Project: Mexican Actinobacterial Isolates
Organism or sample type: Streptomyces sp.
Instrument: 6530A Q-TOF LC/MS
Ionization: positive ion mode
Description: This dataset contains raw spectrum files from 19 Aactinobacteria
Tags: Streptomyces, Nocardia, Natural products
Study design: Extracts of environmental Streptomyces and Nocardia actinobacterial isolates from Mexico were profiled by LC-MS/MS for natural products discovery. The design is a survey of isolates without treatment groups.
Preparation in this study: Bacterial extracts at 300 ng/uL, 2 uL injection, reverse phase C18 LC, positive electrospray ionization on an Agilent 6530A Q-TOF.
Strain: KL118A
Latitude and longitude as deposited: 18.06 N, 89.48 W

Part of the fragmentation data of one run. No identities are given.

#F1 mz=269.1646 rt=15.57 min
strong (>30%): 105.0677
medium (5-30%): 55.0508 55.3225 93.0617

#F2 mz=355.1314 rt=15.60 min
strong (>30%): 56.0514 89.0053 162.0555 208.0642
medium (5-30%): 190.0467 191.0328 249.1113

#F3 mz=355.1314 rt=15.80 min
strong (>30%): 56.0481 191.0307
medium (5-30%): 74.0558 84.0402 119.8436 144.0501 162.0477 163.0398 190.0521 292.1945
weak (<5%): 154.0290

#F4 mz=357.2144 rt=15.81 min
strong (>30%): 115.0316 126.0504 216.1242
medium (5-30%): 96.0912 159.0658 159.8165

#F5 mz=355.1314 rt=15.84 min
strong (>30%): 56.0477 162.0582 191.0350 208.0575
medium (5-30%): 102.0518 213.1684 251.0622

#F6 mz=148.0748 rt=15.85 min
strong (>30%): 148.0768
medium (5-30%): 96.9598 105.0614

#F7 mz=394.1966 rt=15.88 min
strong (>30%): 72.0829 84.0442
medium (5-30%): 118.0872 184.0960

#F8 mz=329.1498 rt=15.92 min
strong (>30%): 119.0524 136.0727 147.0465 165.0513
medium (5-30%): 87.0446 107.0400 121.0727 123.0472 182.0742

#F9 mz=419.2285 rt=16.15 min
strong (>30%): 127.0877
medium (5-30%): 71.0684 155.0766 215.1408 215.7779 272.1565 311.0834

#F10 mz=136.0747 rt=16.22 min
strong (>30%): 91.0555 136.0711
medium (5-30%): 119.0465
weak (<5%): 91.3392

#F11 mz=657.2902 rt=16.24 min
strong (>30%): 123.0444 136.0731 165.0525 182.0795
medium (5-30%): 91.0553 119.0459 147.0422 166.0554
weak (<5%): 165.7985

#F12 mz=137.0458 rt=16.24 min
strong (>30%): 137.0436
medium (5-30%): 55.0278 67.0568 92.0594
weak (<5%): 81.0692 119.0792

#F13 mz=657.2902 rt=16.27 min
strong (>30%): 136.0736 147.0409 165.0550 182.0779
medium (5-30%): 91.0577 648.3918

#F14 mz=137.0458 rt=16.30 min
strong (>30%): 119.0313 137.0459
medium (5-30%): 91.0566

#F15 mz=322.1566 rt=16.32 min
strong (>30%): 81.0461 236.1147 261.1224 265.0796 276.1548 279.0879
medium (5-30%): 232.0767 259.0984 260.1144 288.7574 304.1632 306.1177

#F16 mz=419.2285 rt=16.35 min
strong (>30%): 70.0624 127.0865 149.0230
medium (5-30%): 155.0774 215.1326 231.0649 236.0575 311.0773

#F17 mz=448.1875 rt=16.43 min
strong (>30%): 301.1171 346.1170 448.1846
medium (5-30%): 323.1640
weak (<5%): 86.0948

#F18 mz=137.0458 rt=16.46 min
strong (>30%): 137.0438
medium (5-30%): 91.0478 119.0364

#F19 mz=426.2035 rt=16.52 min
strong (>30%): 132.0454 149.0720 208.0767
medium (5-30%): 72.0434 78.0371 86.0578 88.0178 99.0525 102.0365 118.0299 120.0490 131.0590 148.0733 209.0866 259.1118 261.1166 408.1934
weak (<5%): 61.0109 114.0313 297.3425

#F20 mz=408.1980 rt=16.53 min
strong (>30%): 148.0652 150.0343
medium (5-30%): 88.0194 158.0205 298.0471 408.1994

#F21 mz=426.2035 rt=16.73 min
strong (>30%): 78.0331 102.0350 131.0623 149.0721 167.0783 208.0751 261.1252
medium (5-30%): 73.0241 95.0536 99.0545 105.0629 113.0559 114.0292 120.0436 141.0445 148.0717 151.0903 159.8019 170.0608 296.1319 380.8509 384.1887 408.2015
weak (<5%): 184.0991

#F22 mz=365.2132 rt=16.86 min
strong (>30%): 97.0977 105.0719 215.1339 216.0249

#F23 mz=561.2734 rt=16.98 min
strong (>30%): 72.0781 104.0522 118.0851 133.0304 150.0566
medium (5-30%): 55.0505 153.0707 275.1426 280.0601
weak (<5%): 104.8719 280.9781

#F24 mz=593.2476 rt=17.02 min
strong (>30%): 104.0500 133.0304 150.0573
medium (5-30%): 87.0243 101.0667 102.0554 304.9337 395.1041

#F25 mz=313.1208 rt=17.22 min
strong (>30%): 102.0524 166.0533
medium (5-30%): 74.0210 100.0311 105.0663 122.1007 197.8118

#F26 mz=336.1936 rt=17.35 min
strong (>30%): 86.0967 203.1169
medium (5-30%): 176.1087 187.1196 217.0528 285.1088

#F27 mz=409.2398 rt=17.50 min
strong (>30%): 69.0704 86.0935 132.0942 215.1260
medium (5-30%): 97.0956 210.0901 259.1416

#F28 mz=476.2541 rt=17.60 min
strong (>30%): 105.0663 148.0712 226.0924 251.1553
medium (5-30%): 122.0911 130.0643 131.0432 147.0421 245.1493 252.1310 260.0782
weak (<5%): 106.1143

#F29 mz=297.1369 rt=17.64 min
strong (>30%): 104.0503 133.0309 134.0869
medium (5-30%): 61.0094 73.0426 81.0690 102.0530 102.0829 208.1870 228.1155 281.0454

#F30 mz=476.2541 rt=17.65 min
strong (>30%): 77.0386 122.0948 130.0616 148.0759 187.1476 252.1296
medium (5-30%): 181.0806 217.1960 254.2307 285.0778 297.0934
weak (<5%): 105.0703

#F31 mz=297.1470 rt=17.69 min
strong (>30%): 104.0558 105.0720 150.0525
medium (5-30%): 133.0305 173.8709
weak (<5%): 83.0790

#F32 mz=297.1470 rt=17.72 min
strong (>30%): 105.0698
medium (5-30%): 86.0940 204.1018 250.0597
weak (<5%): 134.0934 147.1190

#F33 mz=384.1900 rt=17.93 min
strong (>30%): 72.0831 148.0723 287.1325 293.1615

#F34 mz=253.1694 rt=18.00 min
strong (>30%): 105.0677 149.1037 253.1689
medium (5-30%): 85.0978 106.1381 151.1472

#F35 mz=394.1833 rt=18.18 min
strong (>30%): 104.0526 116.0701
medium (5-30%): 132.1045

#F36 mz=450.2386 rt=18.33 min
strong (>30%): 105.0688
medium (5-30%): 120.0798 122.0975 269.1686 432.1753

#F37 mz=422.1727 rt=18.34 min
strong (>30%): 169.0619 185.0908
medium (5-30%): 127.0342 149.0880 153.0116 177.0246 237.1191 288.1776 359.1476

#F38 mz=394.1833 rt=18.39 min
strong (>30%): 104.0531
medium (5-30%): 56.0459 61.0106 88.0435 116.0700 332.1026

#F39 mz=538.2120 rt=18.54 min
strong (>30%): 83.0487 101.0735 261.0670 275.0869 302.1020
medium (5-30%): 69.0299 99.0220 117.9998 165.0673 166.0283 245.0716 281.1031 286.1757 297.1120 309.1363 329.1404 341.1308 390.9268 399.1734 443.3719
weak (<5%): 233.0625 431.8181

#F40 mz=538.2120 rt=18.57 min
strong (>30%): 83.0134 145.0303 175.0424 189.0517 231.0641 261.0760 275.0855 341.1417
medium (5-30%): 87.0518 125.0961 215.0937 262.0749 262.8552 273.0751 284.0925 287.0872 299.0834 301.0476 301.0928 301.1323 313.1143 315.1380 324.1246 329.1450 330.1527 399.1714 497.2616
